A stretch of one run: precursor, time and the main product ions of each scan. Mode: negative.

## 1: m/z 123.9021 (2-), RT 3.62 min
136.034 1
123.902 100

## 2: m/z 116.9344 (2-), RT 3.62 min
116.934 100
99.926 67
85.343 4
73.029 4

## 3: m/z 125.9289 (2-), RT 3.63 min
125.929 100
123.737 2
122.417 2
91.634 2
72.655 1
71.692 1
70.720 1
55.815 1
51.229 1

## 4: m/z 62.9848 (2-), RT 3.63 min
62.992 33
62.985 100

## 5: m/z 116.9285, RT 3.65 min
116.929 100
99.926 10
73.029 1

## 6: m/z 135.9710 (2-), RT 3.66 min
135.971 100
109.942 3
105.960 2
80.965 7
79.957 1

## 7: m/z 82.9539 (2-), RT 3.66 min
96.214 1
82.954 100
75.163 1
72.424 1
68.109 1
66.959 4

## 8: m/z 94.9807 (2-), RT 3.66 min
96.492 1
94.981 100
91.632 1
79.957 27
76.969 1

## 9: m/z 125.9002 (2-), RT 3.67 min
125.900 100
118.429 1
115.084 1
102.665 1
102.615 1
97.440 1
89.797 1
81.988 1
79.487 1
73.036 1
66.607 1
66.268 1
61.714 1
60.969 1
59.174 1
57.433 1
52.774 1
52.711 1

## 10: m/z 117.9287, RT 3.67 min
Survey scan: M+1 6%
117.929 100
105.571 1
103.772 1
101.749 1
101.020 1
100.926 9
97.258 1
91.632 3
83.148 1
75.744 1
70.584 1
60.298 1
55.289 1
53.455 1

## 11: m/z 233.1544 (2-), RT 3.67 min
233.155 100
220.050 2
217.073 3
207.832 2
184.591 2
177.155 2
162.264 2
140.457 2
114.208 2
84.480 2
84.376 2
80.732 2
67.572 2
65.290 2
63.115 2
58.481 2
57.101 2

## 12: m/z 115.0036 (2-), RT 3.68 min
115.004 12
97.931 9
71.013 100

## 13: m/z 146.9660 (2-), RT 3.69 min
61.988 100

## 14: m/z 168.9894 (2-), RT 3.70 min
168.990 100
143.492 7
136.229 7
121.837 7
113.674 8
109.127 6
107.369 6
106.352 7
105.143 7
75.726 6
74.550 5
72.096 8
61.784 6
57.738 6
53.347 5
51.857 5

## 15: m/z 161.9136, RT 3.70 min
161.914 31
115.921 100

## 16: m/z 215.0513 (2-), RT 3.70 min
229.449 3
226.807 3
215.051 100
155.137 3
154.944 3
146.684 3
110.799 3
108.533 3
98.979 3
70.841 3
66.463 3
65.671 3
61.454 2
53.281 2

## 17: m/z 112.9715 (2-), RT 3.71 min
134.989 2
130.400 2
125.899 2
117.540 2
116.105 2
112.972 100
104.740 2
91.634 4
91.632 4
85.804 2
85.029 3
81.953 10
75.008 2
68.995 29
68.698 2
63.748 1
63.602 2
55.906 2

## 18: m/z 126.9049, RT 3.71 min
126.905 100
51.048 2

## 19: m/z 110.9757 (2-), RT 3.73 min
110.976 100
95.952 2
80.965 1
79.957 9

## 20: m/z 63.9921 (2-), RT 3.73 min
63.992 100

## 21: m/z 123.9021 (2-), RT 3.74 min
128.700 1
123.902 100
112.721 1

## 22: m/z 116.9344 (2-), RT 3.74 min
116.935 100
99.926 45
73.029 3

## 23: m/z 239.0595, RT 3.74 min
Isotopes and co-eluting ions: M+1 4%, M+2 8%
223.029 100
91.022 10

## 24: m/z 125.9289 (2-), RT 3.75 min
134.310 2
133.544 2
125.929 100
120.656 2
112.342 2
111.686 2
102.765 2
97.529 2
91.634 3
86.232 2
83.471 2
81.105 2
75.348 2
73.474 2
70.435 2
66.516 2
61.816 2
51.621 2

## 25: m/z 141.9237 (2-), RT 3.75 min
141.924 30
109.934 60
99.926 100

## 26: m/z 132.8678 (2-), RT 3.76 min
154.500 3
151.062 3
147.635 3
142.079 3
132.868 100
115.614 2
114.574 3
113.390 3
111.694 2
93.542 3
78.037 2
57.174 2
54.677 2
52.765 2
50.465 3

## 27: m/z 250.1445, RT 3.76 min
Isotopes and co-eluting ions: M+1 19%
250.145 100
177.884 5
127.058 4
71.062 4

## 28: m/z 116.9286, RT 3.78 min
116.929 100
99.926 11
73.029 1

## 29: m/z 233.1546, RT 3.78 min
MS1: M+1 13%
233.155 100
233.027 1

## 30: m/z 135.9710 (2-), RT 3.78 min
135.971 100
109.942 3
105.960 2
91.634 1
80.965 6
79.957 1

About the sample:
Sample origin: Mus musculus
Acquired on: Thermo Exactive Plus Orbitrap
Time: 9 h
Material: bone marrow-derived macrophages
Genotype: wild type
Treatment: medium control (no LPS, complete medium)
Method: HILIC, negative mode
Sample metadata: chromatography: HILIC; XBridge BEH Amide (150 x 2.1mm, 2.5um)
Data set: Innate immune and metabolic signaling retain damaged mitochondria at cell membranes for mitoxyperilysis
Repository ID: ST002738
